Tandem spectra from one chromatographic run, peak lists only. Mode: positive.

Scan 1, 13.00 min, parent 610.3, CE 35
195.1 = 184
236.1 = 98
365.2 = 141
366.2 = 47
368.2 = 118
397.2 = 1000
398.3 = 233
436.2 = 135
448.2 = 999
449.3 = 226
577.2 = 234
578.3 = 89

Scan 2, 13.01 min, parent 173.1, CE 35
77.1 = 66
86.3 = 50
95.3 = 57
113.2 = 134
127.3 = 49
129.8 = 102
130.5 = 141
131.1 = 77
132.1 = 1000
145.1 = 186
152.7 = 54
155.1 = 200
156.3 = 121

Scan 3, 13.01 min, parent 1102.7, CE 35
339.2 = 92
485.4 = 147
486.4 = 140
607.3 = 98
608.3 = 92
647.2 = 167
648.3 = 182
665.2 = 642
666.3 = 1000
835.3 = 40
892.2 = 74
1044.3 = 316
1084.6 = 308

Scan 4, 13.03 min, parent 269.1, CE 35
136.1 = 1000
137.1 = 40

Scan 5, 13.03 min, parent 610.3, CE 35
195.1 = 187
236.2 = 90
365.2 = 130
366.3 = 53
368.2 = 108
397.2 = 986
398.2 = 234
436.1 = 125
448.2 = 1000
449.2 = 227
577.2 = 226
578.2 = 82

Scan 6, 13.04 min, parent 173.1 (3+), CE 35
72.2 = 53
104.0 = 161
113.1 = 120
127.2 = 53
130.1 = 103
132.0 = 1000
145.4 = 137
150.1 = 58
152.7 = 46
155.1 = 593
156.1 = 112
158.0 = 51
193.7 = 43
200.4 = 43

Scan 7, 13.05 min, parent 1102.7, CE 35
339.1 = 69
391.2 = 50
485.3 = 143
486.3 = 154
504.4 = 48
536.2 = 56
599.3 = 51
607.2 = 45
608.2 = 83
633.3 = 50
647.2 = 176
648.3 = 236
665.2 = 620
666.2 = 1000
893.3 = 79
989.6 = 47
1043.3 = 41
1044.4 = 302
1084.4 = 413

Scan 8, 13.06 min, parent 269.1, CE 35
136.1 = 1000
137.1 = 54

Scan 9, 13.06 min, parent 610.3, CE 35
195.2 = 154
236.1 = 79
365.1 = 105
366.2 = 56
368.2 = 93
397.2 = 901
398.3 = 206
436.2 = 119
448.1 = 1000
449.1 = 235
577.2 = 217
578.2 = 88

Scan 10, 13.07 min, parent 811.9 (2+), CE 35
666.2 = 226
667.0 = 135
672.0 = 53
680.2 = 753
680.9 = 433
723.0 = 303
727.8 = 46
728.6 = 71
736.7 = 1000
737.4 = 612
788.5 = 242
789.3 = 42
793.6 = 177
995.4 = 55
1065.4 = 40
1066.4 = 116
1067.4 = 68
1164.5 = 108
1165.5 = 249
1166.4 = 142
1167.4 = 42
1221.4 = 48
1222.4 = 139
1223.5 = 105

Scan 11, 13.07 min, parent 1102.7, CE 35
339.1 = 47
485.1 = 122
486.1 = 161
487.2 = 72
504.3 = 64
505.4 = 45
607.2 = 64
608.2 = 77
647.2 = 84
648.3 = 162
665.2 = 425
666.2 = 1000
860.3 = 52
892.8 = 41
893.5 = 66
989.1 = 54
1044.3 = 239
1083.9 = 61
1084.5 = 296

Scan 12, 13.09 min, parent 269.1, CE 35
136.2 = 1000
137.1 = 47

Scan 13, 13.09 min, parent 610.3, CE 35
195.1 = 174
236.2 = 100
365.2 = 141
366.3 = 52
368.1 = 126
397.2 = 952
398.2 = 288
436.1 = 109
448.2 = 1000
449.3 = 243
577.2 = 216
578.3 = 101

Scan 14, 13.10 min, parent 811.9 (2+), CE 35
308.3 = 44
665.9 = 91
666.6 = 282
680.1 = 677
680.9 = 592
723.0 = 315
723.9 = 44
727.7 = 59
728.3 = 89
728.9 = 53
736.7 = 913
737.4 = 1000
788.5 = 247
789.4 = 67
793.6 = 149
794.4 = 80
995.5 = 66
1065.3 = 60
1066.4 = 111
1067.4 = 100
1164.4 = 127
1165.4 = 323
1166.4 = 184
1221.6 = 60
1222.5 = 146
1223.5 = 117

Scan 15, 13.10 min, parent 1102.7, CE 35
339.2 = 71
340.1 = 40
391.2 = 42
485.2 = 149
486.2 = 293
487.2 = 52
536.2 = 41
607.7 = 67
608.4 = 45
633.4 = 42
647.2 = 179
648.3 = 301
665.3 = 737
666.3 = 1000
745.7 = 47
835.4 = 42
874.7 = 57
892.5 = 53
893.4 = 75
971.5 = 44
1044.2 = 475
1083.7 = 45
1084.5 = 363

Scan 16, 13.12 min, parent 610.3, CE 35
195.2 = 192
236.1 = 77
365.2 = 129
366.2 = 58
368.1 = 135
397.2 = 976
398.3 = 281
436.0 = 119
448.2 = 1000
449.1 = 281
577.2 = 248
578.2 = 89

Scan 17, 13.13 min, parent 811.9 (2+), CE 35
308.2 = 41
666.2 = 213
667.0 = 125
680.2 = 656
681.0 = 334
722.8 = 195
723.6 = 74
727.7 = 46
728.6 = 75
736.7 = 1000
737.4 = 557
788.5 = 226
793.6 = 114
995.4 = 58
1065.4 = 64
1066.4 = 103
1067.4 = 41
1164.5 = 115
1165.4 = 254
1166.5 = 108
1221.7 = 66
1222.5 = 123
1223.4 = 65

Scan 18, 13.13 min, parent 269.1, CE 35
136.1 = 1000
137.1 = 61

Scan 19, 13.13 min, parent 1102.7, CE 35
339.3 = 81
340.4 = 51
391.2 = 44
485.3 = 77
486.3 = 230
487.3 = 84
504.1 = 46
599.3 = 41
607.2 = 108
608.3 = 126
647.2 = 144
648.2 = 353
665.2 = 667
666.2 = 1000
746.2 = 46
835.4 = 45
860.2 = 77
892.4 = 110
893.4 = 73
989.0 = 69
1044.3 = 335
1083.9 = 68
1084.5 = 404

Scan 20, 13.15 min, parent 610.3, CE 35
195.1 = 170
236.1 = 84
365.2 = 146
366.3 = 52
368.2 = 105
397.2 = 928
398.2 = 270
436.1 = 128
448.2 = 1000
449.2 = 244
577.2 = 212
578.3 = 83

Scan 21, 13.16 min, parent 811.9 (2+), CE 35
666.2 = 188
667.0 = 139
679.8 = 133
680.6 = 503
681.5 = 81
722.8 = 147
723.5 = 98
727.9 = 47
737.0 = 1000
737.9 = 114
788.5 = 191
794.0 = 86
1066.4 = 89
1164.4 = 67
1165.4 = 159
1166.4 = 147
1222.5 = 104
1223.5 = 77

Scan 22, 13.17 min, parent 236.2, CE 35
86.2 = 1000
87.2 = 101

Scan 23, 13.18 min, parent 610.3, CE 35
195.1 = 185
236.2 = 92
365.2 = 143
366.3 = 43
368.1 = 101
397.2 = 953
398.2 = 247
436.1 = 131
448.2 = 1000
449.2 = 202
577.2 = 233
578.2 = 102

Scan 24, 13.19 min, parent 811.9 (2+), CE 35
666.0 = 92
666.6 = 238
680.2 = 647
681.0 = 331
722.8 = 180
723.6 = 116
727.8 = 59
728.6 = 49
736.7 = 1000
737.5 = 486
788.5 = 223
793.6 = 104
794.5 = 42
995.4 = 51
1065.4 = 56
1066.4 = 94
1067.4 = 41
1164.5 = 122
1165.5 = 242
1166.4 = 111
1221.4 = 57
1222.5 = 151
1223.5 = 56

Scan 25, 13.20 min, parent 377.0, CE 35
308.0 = 572
309.0 = 1000

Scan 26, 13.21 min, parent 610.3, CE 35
195.1 = 161
236.1 = 100
365.2 = 134
366.3 = 43
368.2 = 104
397.2 = 934
398.2 = 281
436.2 = 130
448.1 = 1000
449.2 = 246
577.2 = 242
578.2 = 90

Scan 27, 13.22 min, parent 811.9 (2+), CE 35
666.2 = 210
667.0 = 129
680.2 = 666
681.0 = 435
723.0 = 301
723.9 = 48
728.2 = 79
736.7 = 1000
737.5 = 742
788.5 = 243
793.7 = 146
995.4 = 83
1065.3 = 72
1066.4 = 127
1067.4 = 41
1164.5 = 111
1165.5 = 285
1166.5 = 157
1221.5 = 59
1222.5 = 162
1223.4 = 85

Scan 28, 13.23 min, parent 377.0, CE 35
307.9 = 642
309.0 = 1000

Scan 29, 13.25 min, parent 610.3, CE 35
195.1 = 187
236.1 = 93
365.2 = 138
366.2 = 53
368.2 = 100
397.2 = 947
398.3 = 247
436.3 = 106
448.2 = 1000
449.3 = 254
577.2 = 196
578.2 = 98

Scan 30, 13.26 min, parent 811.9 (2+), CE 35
666.2 = 179
666.9 = 88
679.9 = 169
680.6 = 521
681.4 = 51
722.7 = 122
723.5 = 70
728.1 = 61
736.9 = 1000
738.0 = 94
788.3 = 92
788.9 = 78
793.6 = 88
794.5 = 41
1066.5 = 104
1164.6 = 76
1165.5 = 202
1166.5 = 90
1221.5 = 46
1222.5 = 92
1223.6 = 48

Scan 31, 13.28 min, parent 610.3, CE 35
195.0 = 168
236.1 = 102
365.2 = 130
366.3 = 50
368.1 = 102
397.2 = 1000
398.3 = 275
436.1 = 118
448.2 = 971
449.2 = 235
577.2 = 208
578.2 = 102

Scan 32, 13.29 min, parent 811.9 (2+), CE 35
308.2 = 49
666.2 = 249
667.0 = 133
680.2 = 688
681.0 = 428
722.8 = 191
723.6 = 115
728.5 = 83
736.7 = 1000
737.5 = 624
788.5 = 254
793.2 = 50
794.0 = 100
995.4 = 59
1065.4 = 53
1066.4 = 106
1067.4 = 49
1164.7 = 135
1165.5 = 218
1166.5 = 121
1221.4 = 50
1222.4 = 142
1223.5 = 70

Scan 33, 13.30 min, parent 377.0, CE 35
308.0 = 458
309.0 = 1000

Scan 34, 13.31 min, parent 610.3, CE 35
195.1 = 192
236.2 = 90
365.2 = 116
366.1 = 49
368.1 = 136
397.1 = 1000
398.3 = 247
436.1 = 148
448.1 = 986
449.1 = 268
577.2 = 244
578.3 = 87

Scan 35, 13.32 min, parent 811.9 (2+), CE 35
308.2 = 48
666.2 = 211
667.0 = 129
679.9 = 299
680.5 = 755
681.4 = 67
722.8 = 182
723.5 = 83
728.0 = 91
736.7 = 1000
737.5 = 513
788.5 = 262
793.6 = 128
794.4 = 43
995.3 = 53
1065.3 = 49
1066.4 = 102
1067.4 = 52
1164.6 = 133
1165.5 = 223
1166.5 = 112
1221.5 = 47
1222.5 = 152
1223.4 = 68

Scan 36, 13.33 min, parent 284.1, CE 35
152.1 = 1000

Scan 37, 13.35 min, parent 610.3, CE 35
195.2 = 177
236.2 = 91
365.2 = 135
366.2 = 56
368.2 = 91
397.2 = 965
398.2 = 268
436.2 = 118
448.2 = 1000
449.3 = 251
577.2 = 221
578.2 = 80

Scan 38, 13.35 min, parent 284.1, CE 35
152.1 = 1000

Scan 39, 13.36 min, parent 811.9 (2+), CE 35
666.1 = 168
667.0 = 116
680.1 = 319
680.9 = 535
723.1 = 188
737.0 = 1000
737.9 = 197
788.6 = 180
794.1 = 140
995.4 = 68
1065.4 = 46
1066.4 = 82
1067.6 = 50
1164.5 = 60
1165.4 = 115
1166.4 = 122
1167.4 = 43
1222.4 = 90
1223.5 = 86

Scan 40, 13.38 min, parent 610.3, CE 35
195.1 = 186
236.2 = 87
365.2 = 136
366.3 = 54
368.2 = 119
397.2 = 1000
398.2 = 270
436.2 = 109
448.2 = 969
449.2 = 240
577.2 = 228
578.2 = 104

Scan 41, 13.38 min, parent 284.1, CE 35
152.1 = 1000

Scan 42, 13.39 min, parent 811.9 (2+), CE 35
666.2 = 280
667.0 = 107
680.2 = 700
681.0 = 296
722.8 = 168
723.5 = 102
727.7 = 54
728.5 = 62
736.7 = 1000
737.4 = 551
788.4 = 216
793.2 = 64
794.0 = 86
995.4 = 61
1065.3 = 57
1066.4 = 111
1164.5 = 101
1165.5 = 282
1166.5 = 107
1221.5 = 58
1222.5 = 138
1223.4 = 68

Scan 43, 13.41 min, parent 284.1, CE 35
152.0 = 1000

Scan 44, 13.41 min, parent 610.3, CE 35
195.1 = 180
236.1 = 101
365.2 = 132
366.2 = 46
368.2 = 124
397.2 = 980
398.3 = 244
436.0 = 150
448.1 = 1000
449.2 = 222
577.2 = 205
578.3 = 86

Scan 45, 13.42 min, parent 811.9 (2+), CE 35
308.3 = 45
666.2 = 235
667.0 = 146
680.2 = 743
681.0 = 463
723.0 = 268
728.5 = 90
736.7 = 1000
737.5 = 616
788.5 = 266
794.0 = 127
994.4 = 44
995.4 = 41
1065.4 = 57
1066.4 = 127
1067.4 = 60
1164.6 = 133
1165.5 = 277
1166.5 = 161
1221.6 = 52
1222.5 = 135
1223.5 = 97

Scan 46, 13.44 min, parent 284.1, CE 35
152.1 = 1000

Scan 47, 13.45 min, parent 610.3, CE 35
195.1 = 184
236.1 = 96
365.2 = 151
366.3 = 53
368.2 = 108
397.2 = 987
398.2 = 238
436.1 = 142
448.2 = 1000
449.3 = 220
577.2 = 229
578.2 = 102

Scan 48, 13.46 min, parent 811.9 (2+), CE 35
666.5 = 176
680.3 = 512
681.0 = 232
722.8 = 138
723.5 = 62
728.0 = 82
737.0 = 1000
737.9 = 70
788.3 = 109
789.0 = 82
793.3 = 44
794.0 = 72
995.4 = 42
1066.4 = 76
1164.6 = 92
1165.5 = 159
1166.5 = 99
1221.5 = 42
1222.5 = 104
1223.5 = 42

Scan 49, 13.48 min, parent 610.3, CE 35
195.1 = 178
236.1 = 96
365.2 = 138
366.2 = 62
368.1 = 116
397.2 = 972
398.2 = 270
436.2 = 121
448.2 = 1000
449.3 = 229
577.2 = 210
578.2 = 84

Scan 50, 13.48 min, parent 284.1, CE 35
152.1 = 1000

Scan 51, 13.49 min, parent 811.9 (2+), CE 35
308.2 = 44
665.7 = 52
666.4 = 146
667.1 = 229
680.2 = 541
680.9 = 647
723.1 = 275
728.6 = 90
736.7 = 714
737.4 = 1000
788.7 = 257
789.5 = 61
793.6 = 120
794.3 = 80
995.4 = 59
1065.5 = 51
1066.4 = 104
1067.4 = 58
1164.5 = 105
1165.5 = 246
1166.5 = 202
1167.4 = 52
1221.5 = 48
1222.4 = 119
1223.4 = 130

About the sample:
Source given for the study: Spinacia oleracea
Acquired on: LTQ-FT (Thermo Fisher Scientific)
This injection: organism: Spinacia oleracea; treatment: no film; tissue: leaf; cultivar: Nihon
